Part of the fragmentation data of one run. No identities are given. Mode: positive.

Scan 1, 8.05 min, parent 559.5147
104.9477 (7), 123.0027 (3), 132.9493 (3), 175.0025 (4), 181.0530 (2), 184.8574 (5), 186.9625 (2), 193.0561 (3), 209.9173 (2), 223.0711 (3), 237.0866 (3), 268.9792 (2), 283.1331 (2), 295.1356 (3), 329.1606 (4), 335.1363 (2), 359.2327 (2), 479.2544 (2), 501.0033 (2), 519.2635 (3), 557.3659 (2), 557.4330 (2), 557.4955 (6), 559.5162 (100)

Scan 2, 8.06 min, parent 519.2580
104.9483 (8), 123.0766 (2), 146.9688 (1), 162.0193 (2), 175.0019 (2), 179.0413 (1), 184.8610 (1), 186.9648 (2), 196.9652 (1), 217.0787 (1), 223.0692 (1), 235.0803 (1), 237.0880 (2), 263.1107 (1), 267.1007 (1), 268.9751 (2), 293.1207 (2), 438.2119 (1), 444.3967 (2), 447.3988 (1), 457.3212 (1), 461.2803 (1), 517.2418 (2), 517.3344 (2), 517.3837 (3), 517.4560 (2), 519.2579 (100)

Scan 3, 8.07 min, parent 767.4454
64.9259 (2), 102.0839 (7), 104.9492 (6), 137.0165 (2), 184.8542 (2), 186.9682 (4), 235.9627 (2), 237.0799 (2), 251.1136 (2), 268.9788 (3), 271.0946 (2), 351.1373 (3), 409.2120 (2), 519.2545 (4), 520.2621 (3), 685.4374 (100), 686.4393 (49), 687.4400 (11), 688.4496 (2), 703.4535 (3), 765.4226 (2), 767.4495 (3)

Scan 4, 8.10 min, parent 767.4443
102.0832 (4), 104.9480 (2), 146.9693 (2), 176.0356 (3), 184.8564 (3), 186.9659 (2), 235.1070 (3), 259.1081 (2), 268.9825 (3), 269.1119 (2), 365.1878 (3), 423.2184 (2), 519.2641 (4), 520.2665 (3), 685.4407 (100), 686.4438 (52), 687.4427 (15), 765.4188 (4), 765.6296 (3)

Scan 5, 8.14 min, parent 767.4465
102.0836 (10), 104.9496 (2), 184.8561 (4), 186.9673 (4), 268.9764 (3), 520.2576 (3), 685.4399 (100), 686.4409 (45), 687.4433 (11), 688.4473 (3), 703.4488 (4)

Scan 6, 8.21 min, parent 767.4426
102.0832 (8), 186.9657 (2), 685.4357 (100), 686.4424 (43), 687.4453 (13)

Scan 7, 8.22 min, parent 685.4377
685.4371 (100)

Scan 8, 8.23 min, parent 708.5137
132.9478 (3), 181.0546 (3), 211.0625 (3), 237.0839 (6), 268.9796 (4), 277.1294 (3), 284.7938 (3), 297.0501 (3), 314.1393 (3), 401.2006 (3), 439.1927 (11), 440.2014 (6), 495.2601 (64), 496.2663 (16), 497.2685 (7), 519.2597 (3), 551.3285 (95), 552.3277 (35), 553.3330 (5), 607.3917 (100), 608.3924 (49), 609.3954 (9), 663.4556 (67), 664.4612 (33), 665.4572 (11), 705.4150 (7), 705.4610 (4), 705.5208 (3)

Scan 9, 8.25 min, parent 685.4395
685.4395 (100)

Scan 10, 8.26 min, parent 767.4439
102.0836 (7), 685.4391 (100), 686.4426 (50), 687.4452 (11)

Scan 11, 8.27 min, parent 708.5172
349.1399 (2), 439.1980 (14), 440.1966 (5), 495.2622 (69), 496.2678 (18), 551.3268 (98), 552.3317 (32), 553.3338 (5), 607.3909 (100), 608.3964 (42), 609.3973 (7), 663.4579 (64), 664.4614 (36), 665.4571 (4), 705.4276 (3), 708.5075 (3)

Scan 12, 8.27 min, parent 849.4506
104.9484 (5), 186.9654 (3), 685.4396 (100), 686.4415 (46), 687.4469 (12), 688.4510 (2)

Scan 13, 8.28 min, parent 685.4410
685.4410 (100)

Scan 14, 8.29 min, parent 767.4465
102.0835 (6), 685.4407 (100), 686.4443 (48), 687.4457 (12)

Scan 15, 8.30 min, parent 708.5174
251.1036 (2), 439.2011 (7), 440.2011 (3), 495.2645 (72), 496.2675 (24), 497.2718 (4), 551.3281 (95), 552.3319 (33), 553.3364 (7), 607.3928 (100), 608.3970 (45), 609.4017 (8), 663.4574 (67), 664.4603 (38), 665.4720 (7)

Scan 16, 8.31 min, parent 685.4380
685.4380 (100)

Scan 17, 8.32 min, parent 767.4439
102.0837 (6), 685.4377 (100), 686.4417 (46), 687.4442 (11)

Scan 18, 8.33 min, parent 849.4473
104.9487 (5), 186.9642 (4), 685.4375 (100), 686.4407 (46), 687.4441 (13)

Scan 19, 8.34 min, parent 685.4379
685.4382 (100)

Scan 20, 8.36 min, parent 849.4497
104.9480 (3), 186.9658 (3), 685.4391 (100), 686.4416 (48), 687.4460 (10)

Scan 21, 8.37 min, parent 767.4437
102.0833 (6), 685.4384 (100), 686.4417 (45), 687.4474 (11)

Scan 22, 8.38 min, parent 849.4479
104.9487 (5), 186.9660 (4), 685.4375 (100), 686.4415 (45), 687.4457 (13)

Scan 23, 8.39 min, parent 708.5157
104.9498 (2), 439.1959 (14), 440.2034 (2), 495.2589 (69), 496.2668 (21), 497.2633 (5), 498.2669 (3), 551.3267 (74), 552.3291 (33), 553.3321 (9), 607.3909 (100), 608.3949 (43), 609.4004 (12), 663.4551 (61), 664.4611 (33), 665.4630 (7)

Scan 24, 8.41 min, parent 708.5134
122.9995 (3), 181.0479 (2), 439.1920 (9), 440.1924 (5), 441.1931 (3), 495.2592 (77), 496.2620 (25), 497.2704 (4), 551.3253 (100), 552.3281 (55), 553.3256 (8), 607.3903 (96), 608.3928 (37), 609.3944 (7), 663.4537 (83), 664.4547 (45), 665.4625 (13)

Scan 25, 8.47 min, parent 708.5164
196.9672 (2), 253.0852 (2), 383.1255 (2), 439.1946 (9), 440.2081 (3), 441.2069 (2), 495.2625 (76), 496.2648 (29), 497.2671 (4), 551.3282 (98), 552.3318 (35), 553.3295 (6), 607.3940 (100), 608.3995 (41), 609.4050 (10), 663.4572 (72), 664.4583 (36), 665.4587 (9), 705.3889 (2), 705.4898 (3), 708.5148 (3)

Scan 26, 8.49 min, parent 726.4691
685.4403 (100), 686.4442 (49), 687.4470 (11)

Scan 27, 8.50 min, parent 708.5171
186.9671 (2), 196.9683 (2), 439.1939 (14), 440.2070 (4), 441.2054 (2), 495.2631 (62), 496.2658 (31), 497.2737 (2), 551.3277 (84), 552.3322 (33), 553.3340 (7), 607.3934 (100), 608.3943 (31), 609.4028 (6), 610.4048 (2), 663.4555 (58), 664.4586 (29), 665.4616 (7), 708.5116 (4)

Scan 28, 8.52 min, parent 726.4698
685.4396 (100), 686.4429 (48), 687.4467 (12)

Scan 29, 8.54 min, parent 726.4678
685.4399 (100), 686.4434 (50), 687.4464 (11)

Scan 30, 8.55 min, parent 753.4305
88.0643 (15), 89.0683 (2), 551.3338 (3), 552.3279 (2), 685.4391 (100), 686.4457 (46), 687.4514 (11), 688.4446 (2)

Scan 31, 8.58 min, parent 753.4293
86.0504 (3), 88.0646 (23), 90.0449 (2), 219.0360 (2), 425.1754 (2), 495.2602 (3), 551.3198 (3), 607.3981 (3), 663.4520 (4), 685.4412 (100), 686.4438 (49), 687.4025 (2), 687.4517 (11), 703.4514 (3), 751.5290 (3)

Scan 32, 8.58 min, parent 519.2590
80.9018 (3), 104.9506 (3), 107.9222 (3), 123.0053 (2), 161.0615 (2), 175.0039 (3), 205.0185 (2), 259.1096 (2), 279.1430 (2), 283.1043 (2), 307.1311 (2), 315.1736 (2), 338.0965 (2), 362.1692 (2), 420.3162 (2), 433.2382 (2), 445.2435 (2), 446.3879 (2), 461.3077 (2), 463.1853 (2), 517.3209 (2), 517.3713 (5), 517.4669 (2), 519.2587 (100)

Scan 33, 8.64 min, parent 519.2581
104.9492 (3), 123.0753 (3), 124.0500 (2), 176.0352 (3), 197.0505 (2), 235.1056 (2), 279.1031 (2), 301.0458 (2), 444.3786 (3), 459.2293 (2), 459.3189 (1), 517.1883 (1), 517.2939 (1), 517.3687 (4), 517.4047 (2), 519.2573 (100)

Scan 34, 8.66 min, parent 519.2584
80.8952 (2), 104.9497 (5), 146.8762 (1), 160.9861 (2), 175.0037 (3), 176.0369 (3), 183.0333 (2), 186.9671 (2), 191.0024 (3), 219.0730 (2), 255.0022 (1), 267.0964 (2), 270.2917 (1), 331.1204 (2), 335.1376 (2), 337.2269 (2), 378.3348 (2), 438.1949 (2), 439.2205 (2), 444.3753 (3), 459.3369 (1), 517.3027 (2), 517.3672 (4), 517.4667 (2), 519.2595 (100)

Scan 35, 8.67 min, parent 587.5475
104.9477 (6), 123.0006 (5), 132.9465 (5), 153.0134 (2), 175.0032 (3), 186.9682 (3), 190.9989 (3), 193.0597 (3), 209.0517 (4), 253.0825 (3), 261.1922 (3), 265.0850 (3), 295.1327 (3), 297.1103 (2), 323.1500 (3), 329.1402 (4), 353.2081 (3), 519.2603 (6), 520.2661 (5), 545.9071 (2), 565.9114 (2), 580.9208 (3), 584.3385 (2), 584.5307 (2), 585.3275 (2), 585.4723 (3), 585.5350 (11), 587.5485 (100)

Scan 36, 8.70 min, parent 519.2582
104.9515 (2), 123.0023 (2), 124.9868 (2), 166.9746 (2), 186.9650 (2), 193.0591 (2), 195.0742 (2), 197.0490 (2), 223.0770 (2), 255.0946 (2), 270.2926 (2), 277.1267 (2), 335.2094 (1), 347.2057 (2), 351.1565 (2), 449.2822 (1), 516.3655 (2), 517.2834 (2), 517.3732 (8), 517.4677 (2), 519.2576 (100)

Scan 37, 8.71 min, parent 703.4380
104.9483 (8), 186.9702 (7), 221.0910 (6), 295.1304 (6), 341.1499 (5), 441.2021 (7), 495.2597 (25), 519.2543 (10), 551.3251 (25), 559.5125 (6), 560.5135 (8), 607.3923 (37), 608.3985 (8), 663.4534 (24), 700.4146 (6), 700.5556 (5), 701.3314 (6), 701.4320 (15), 701.5303 (6), 701.5977 (7), 703.4288 (100)

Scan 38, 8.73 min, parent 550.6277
104.9482 (2), 160.9831 (1), 179.0355 (2), 210.0211 (1), 249.0568 (1), 267.0977 (1), 337.0891 (1), 433.1723 (1), 443.2393 (1), 451.2383 (1), 469.3092 (1), 521.8815 (1), 547.3389 (1), 547.3898 (2), 548.6111 (1), 550.6265 (100)

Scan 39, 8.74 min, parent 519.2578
104.9482 (2), 123.0744 (2), 132.9478 (2), 162.0180 (2), 175.0028 (2), 183.0374 (2), 193.0542 (2), 197.0499 (3), 207.0729 (3), 209.0519 (2), 233.0915 (2), 249.0911 (2), 253.0764 (1), 267.0978 (2), 277.1230 (2), 349.1451 (2), 365.1342 (2), 375.2380 (2), 409.2151 (1), 433.2687 (1), 437.1859 (2), 444.3787 (2), 446.3963 (2), 516.4466 (3), 517.2462 (2), 517.2900 (2), 517.3709 (5), 519.2577 (100)

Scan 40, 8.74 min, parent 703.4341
115.0355 (6), 162.0185 (6), 186.9658 (6), 196.9671 (7), 237.0878 (11), 251.0705 (6), 263.1044 (7), 267.1023 (7), 295.1346 (6), 299.0945 (6), 303.1397 (6), 399.1826 (6), 459.2003 (8), 495.2656 (24), 518.3981 (6), 519.2482 (8), 551.3256 (31), 560.5219 (7), 607.4056 (13), 663.4614 (23), 700.4717 (9), 700.6340 (7), 701.4193 (16), 701.4546 (15), 701.5203 (6), 701.5623 (7), 701.6014 (7), 703.4324 (100)

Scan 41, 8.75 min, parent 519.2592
104.9487 (2), 132.9511 (2), 139.0380 (1), 162.0162 (3), 163.0422 (1), 172.9900 (2), 179.0390 (1), 186.9672 (2), 191.0354 (2), 204.1170 (1), 229.0201 (1), 233.0942 (1), 235.0699 (1), 243.0387 (1), 253.1236 (2), 267.1048 (1), 270.2962 (2), 295.1409 (2), 307.1391 (1), 363.2735 (2), 446.4056 (1), 459.3412 (2), 516.3447 (1), 517.2451 (2), 517.2899 (2), 517.3633 (6), 517.4671 (2), 519.2587 (100)

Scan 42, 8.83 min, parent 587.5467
71.9299 (3), 123.0024 (2), 137.0189 (3), 138.0298 (2), 146.9727 (2), 148.8905 (2), 162.0164 (2), 175.0026 (3), 209.0513 (2), 211.0643 (4), 231.0720 (3), 237.0888 (4), 269.1390 (2), 279.1131 (3), 281.0964 (2), 331.9109 (2), 375.2388 (2), 405.1793 (2), 474.3069 (3), 501.2094 (2), 519.2588 (8), 520.2669 (3), 565.9035 (5), 579.9340 (3), 585.2966 (2), 585.3712 (3), 585.5290 (12), 587.5467 (100)

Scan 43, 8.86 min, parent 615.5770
123.0047 (2), 132.9491 (2), 175.0007 (2), 181.0535 (2), 182.0578 (2), 186.9650 (1), 196.0440 (2), 209.9187 (2), 217.0172 (2), 223.0621 (2), 226.9828 (1), 293.1516 (2), 299.1105 (2), 313.1497 (2), 327.1683 (2), 329.1435 (2), 337.0887 (2), 364.9774 (2), 385.1744 (2), 553.4349 (2), 559.5180 (6), 613.3381 (3), 613.4106 (2), 613.5615 (6), 615.5800 (100)

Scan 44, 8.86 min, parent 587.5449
123.0039 (2), 137.0211 (2), 146.9048 (2), 175.0007 (3), 176.0350 (3), 181.0536 (3), 237.0889 (2), 247.0688 (2), 254.9559 (2), 267.1062 (3), 331.9121 (2), 336.1314 (2), 355.9098 (2), 361.2198 (2), 413.1999 (2), 439.2260 (3), 477.3326 (2), 519.2613 (3), 561.9084 (2), 584.3988 (2), 585.2709 (2), 585.4573 (2), 585.5271 (7), 587.5458 (100)

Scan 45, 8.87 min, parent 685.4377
685.4380 (100)

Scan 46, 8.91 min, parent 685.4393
685.4389 (100)

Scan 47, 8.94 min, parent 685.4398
685.4396 (100)

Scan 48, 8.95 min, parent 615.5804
104.9488 (2), 123.0017 (2), 137.0179 (1), 144.9867 (1), 159.0043 (1), 176.0354 (2), 197.0523 (2), 253.0902 (1), 256.1114 (1), 292.1140 (1), 329.1219 (1), 365.1224 (1), 393.1330 (1), 559.5090 (3), 613.3444 (2), 613.4415 (1), 613.5029 (2), 613.5577 (2), 615.5812 (100)

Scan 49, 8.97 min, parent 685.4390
685.4380 (100)

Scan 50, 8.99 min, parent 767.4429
102.0822 (11), 123.0025 (2), 137.0172 (2), 422.1825 (2), 685.4351 (100), 686.4413 (46), 687.4416 (10), 765.4198 (5), 765.5181 (2)

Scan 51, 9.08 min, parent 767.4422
102.0829 (6), 104.9472 (5), 186.9667 (4), 231.0356 (3), 519.2512 (10), 615.5772 (3), 683.2794 (3), 685.4379 (100), 686.4400 (53), 687.4434 (11), 703.4528 (3), 765.4241 (2)

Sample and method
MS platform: impact HD
Sample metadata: run type: blank
Project: Untargeted LC-MS/MS bacterial exometabolome
MassIVE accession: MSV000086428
